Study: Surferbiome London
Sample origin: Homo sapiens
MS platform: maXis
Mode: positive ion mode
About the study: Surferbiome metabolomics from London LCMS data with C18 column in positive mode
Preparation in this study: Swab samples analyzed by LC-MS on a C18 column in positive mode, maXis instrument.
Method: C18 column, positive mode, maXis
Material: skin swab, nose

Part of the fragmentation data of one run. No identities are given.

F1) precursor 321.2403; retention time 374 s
-----
• 85.0242[10]
• 93.0657[9]
• 95.0863[10]
• 108.8446[9]
• 113.8471[10]
• 123.0862[8]
• 135.1194[8]
• 157.1466[9]
• 215.1900[9]
• 245.2820[9]
• 271.9630[9]
• 275.1917[12]
• 303.2229[16]
• 321.2412[100]
-----

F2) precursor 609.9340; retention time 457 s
-----
• 108.0827[24]
• 117.0902[40]
• 175.1326[43]
• 180.9830[33]
• 186.1214[23]
• 302.2044[26]
• 411.3620[29]
• 429.3725[100]
• 430.3729[30]
• 447.2884[39]
• 595.3168[27]
• 607.4190[37]
• 607.4476[22]
• 609.9308[29]
-----

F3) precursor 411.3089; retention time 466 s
-----
• 95.0872[10]
• 121.1028[10]
• 127.0758[10]
• 133.1051[9]
• 137.1256[9]
• 149.1269[10]
• 169.1001[11]
• 179.1774[9]
• 195.0815[10]
• 199.1561[12]
• 231.0464[9]
• 351.2298[10]
• 392.3469[13]
• 411.3085[100]
-----

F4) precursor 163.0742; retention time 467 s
-----
• 76.3023[6]
• 77.7801[28]
• 98.7181[40]
• 104.0437[32]
• 105.0308[100]
• 135.7439[3]
• 158.4075[3]
• 163.0724[49]
-----

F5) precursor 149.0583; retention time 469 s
-----
• 105.0321[23]
• 106.9079[7]
• 116.9690[9]
• 121.1005[16]
• 121.1552[4]
• 149.0596[100]
-----

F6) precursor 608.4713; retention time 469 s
-----
• 133.0825[10]
• 177.1110[7]
• 184.0715[4]
• 267.1512[5]
• 309.2784[100]
• 310.2838[17]
• 311.2813[5]
• 327.2267[4]
• 395.3674[5]
• 591.4474[20]
• 592.4559[4]
• 605.4053[3]
• 606.3990[5]
• 608.4728[47]
-----

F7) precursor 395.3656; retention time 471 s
-----
• 105.0688[15]
• 107.0827[28]
• 123.1192[20]
• 125.1479[16]
• 133.0983[32]
• 145.0993[29]
• 159.1164[29]
• 195.1181[21]
• 213.1606[15]
• 247.2410[21]
• 377.3224[31]
• 379.3244[17]
• 393.2942[15]
• 395.3674[100]
-----

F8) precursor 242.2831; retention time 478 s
-----
• 85.1030[93]
• 125.0946[97]
• 133.9734[100]
• 149.1303[71]
• 164.0791[61]
• 194.0139[92]
• 197.0632[10]
• 203.0291[53]
• 205.1220[97]
• 217.0398[10]
• 222.1179[78]
-----

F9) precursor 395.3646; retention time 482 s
-----
• 85.0993[28]
• 93.0675[36]
• 111.1135[42]
• 133.1003[45]
• 157.0994[44]
• 159.1191[40]
• 173.1277[36]
• 183.1368[29]
• 262.2621[27]
• 337.1043[33]
• 377.3242[67]
• 378.3221[30]
• 393.3521[29]
• 395.3615[100]
-----

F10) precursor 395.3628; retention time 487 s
-----
• 99.1149[24]
• 104.9928[25]
• 105.0682[24]
• 113.1313[24]
• 125.1324[24]
• 133.0999[44]
• 187.0293[26]
• 195.1242[26]
• 213.1565[23]
• 267.2629[23]
• 287.2685[26]
• 377.3248[61]
• 378.3295[40]
• 395.3658[100]
-----

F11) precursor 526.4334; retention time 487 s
-----
• 99.0798[28]
• 133.0856[41]
• 154.0792[30]
• 190.1021[27]
• 213.0927[28]
• 311.2455[36]
• 411.3805[27]
• 442.2524[34]
• 483.3350[34]
• 509.4072[61]
• 510.4033[48]
• 524.3679[34]
• 524.4094[39]
• 526.4373[100]
-----

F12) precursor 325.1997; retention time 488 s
-----
• 93.0677[15]
• 99.0423[14]
• 139.1465[13]
• 175.1242[13]
• 183.0982[14]
• 189.1278[15]
• 190.0201[16]
• 203.1483[15]
• 221.1593[16]
• 235.1192[17]
• 247.2100[16]
• 289.1789[13]
• 323.2408[13]
• 325.2007[100]
-----

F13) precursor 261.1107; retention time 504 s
-----
• 99.0760[7]
• 134.8862[8]
• 175.1399[7]
• 182.0117[7]
• 189.1114[3]
• 197.7672[10]
• 203.0293[8]
• 207.1399[9]
• 225.1442[7]
• 227.1639[12]
• 245.1359[6]
• 261.1098[100]
-----

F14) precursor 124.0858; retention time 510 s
-----
• 107.0684[6]
• 124.0863[100]
-----

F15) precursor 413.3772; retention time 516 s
-----
• 93.0696[18]
• 95.0832[19]
• 106.0710[20]
• 111.1169[20]
• 137.1325[21]
• 141.0924[21]
• 145.1015[19]
• 159.1176[30]
• 188.1584[21]
• 189.1632[21]
• 297.2579[19]
• 369.3506[21]
• 395.3684[46]
• 413.3728[100]
-----

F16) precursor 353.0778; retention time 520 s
-----
• 101.0544[47]
• 102.0882[42]
• 111.1043[41]
• 129.1037[31]
• 152.0967[41]
• 175.1285[39]
• 220.8222[36]
• 313.1773[29]
• 319.1470[30]
• 334.2944[37]
• 341.7057[37]
• 351.2144[100]
• 351.2816[51]
• 353.0753[83]
-----

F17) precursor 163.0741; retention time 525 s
-----
• 105.0321[62]
• 121.0766[28]
• 124.0386[33]
• 163.0736[100]
-----

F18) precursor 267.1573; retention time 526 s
-----
• 125.0523[16]
• 127.0834[15]
• 165.1196[13]
• 176.0722[15]
• 195.0924[13]
• 208.1250[16]
• 208.7621[13]
• 209.1168[13]
• 213.1390[14]
• 231.1731[17]
• 235.2103[19]
• 249.1387[22]
• 265.1352[20]
• 267.1566[100]
-----

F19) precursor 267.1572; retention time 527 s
-----
• 109.1081[10]
• 147.1174[11]
• 165.1273[18]
• 167.1052[16]
• 185.1141[13]
• 189.1303[11]
• 191.1010[12]
• 200.8625[12]
• 238.9813[19]
• 249.1381[10]
• 251.1603[16]
• 251.1824[13]
• 251.2328[15]
• 267.1550[100]
-----

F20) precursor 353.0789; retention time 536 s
-----
• 118.0899[27]
• 167.0720[19]
• 171.1381[20]
• 182.1271[23]
• 183.0941[22]
• 229.1107[20]
• 272.1567[24]
• 291.1971[22]
• 309.2500[22]
• 313.1776[21]
• 334.3020[19]
• 351.2095[100]
• 351.3454[22]
• 353.0785[51]
-----

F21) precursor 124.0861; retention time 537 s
-----
• 77.0473[1]
• 83.0597[3]
• 96.0795[2]
• 124.0858[100]
-----

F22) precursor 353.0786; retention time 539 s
-----
• 115.1083[35]
• 116.1129[26]
• 151.0982[34]
• 163.1510[34]
• 173.0677[27]
• 209.0697[29]
• 222.1416[31]
• 259.1427[34]
• 279.7512[25]
• 283.1528[62]
• 333.2123[58]
• 334.3054[29]
• 351.2151[100]
• 353.0804[65]
-----

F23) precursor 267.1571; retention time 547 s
-----
• 93.9575[1]
• 130.0948[9]
• 160.1005[12]
• 185.1274[10]
• 192.0693[10]
• 192.9049[6]
• 206.9678[8]
• 211.1122[9]
• 226.1441[10]
• 231.1305[14]
• 249.1447[18]
• 250.1392[9]
• 267.1566[100]
-----

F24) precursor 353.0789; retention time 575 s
-----
• 173.1594[21]
• 181.0984[14]
• 190.0173[15]
• 211.8701[13]
• 234.1814[21]
• 272.1371[19]
• 298.1582[18]
• 309.2256[14]
• 333.1945[16]
• 334.2985[18]
• 337.2927[17]
• 351.1874[29]
• 351.2166[100]
• 353.0753[39]
-----

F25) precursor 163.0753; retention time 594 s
-----
• 75.0762[3]
• 89.0579[17]
• 105.0328[28]
• 107.0587[26]
• 116.9522[7]
• 120.0814[29]
• 124.0897[23]
• 148.0813[22]
• 163.0741[100]
-----

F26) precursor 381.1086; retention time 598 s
-----
• 115.0785[96]
• 213.0405[68]
• 221.8011[67]
• 235.8023[79]
• 254.1463[100]
• 296.1396[63]
• 310.8950[95]
• 319.1543[63]
• 332.2188[71]
• 340.1863[73]
• 344.3936[67]
• 345.7487[88]
• 376.8300[73]
• 379.1745[84]
-----

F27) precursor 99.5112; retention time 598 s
-----
• 74.9349[10]
• 78.9989[11]
• 79.0140[8]
• 86.9999[22]
• 88.0039[32]
• 88.0196[13]
• 89.0021[22]
• 90.0076[25]
• 96.0074[27]
• 97.0089[100]
• 97.0260[13]
• 98.0066[43]
-----

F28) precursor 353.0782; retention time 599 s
-----
• 90.9738[14]
• 131.0831[14]
• 191.1367[13]
• 201.8892[18]
• 230.1369[16]
• 260.8285[15]
• 287.8313[14]
• 292.8646[19]
• 309.8687[15]
• 324.3492[17]
• 328.2271[13]
• 333.8838[12]
• 351.2188[26]
• 353.0783[100]
-----
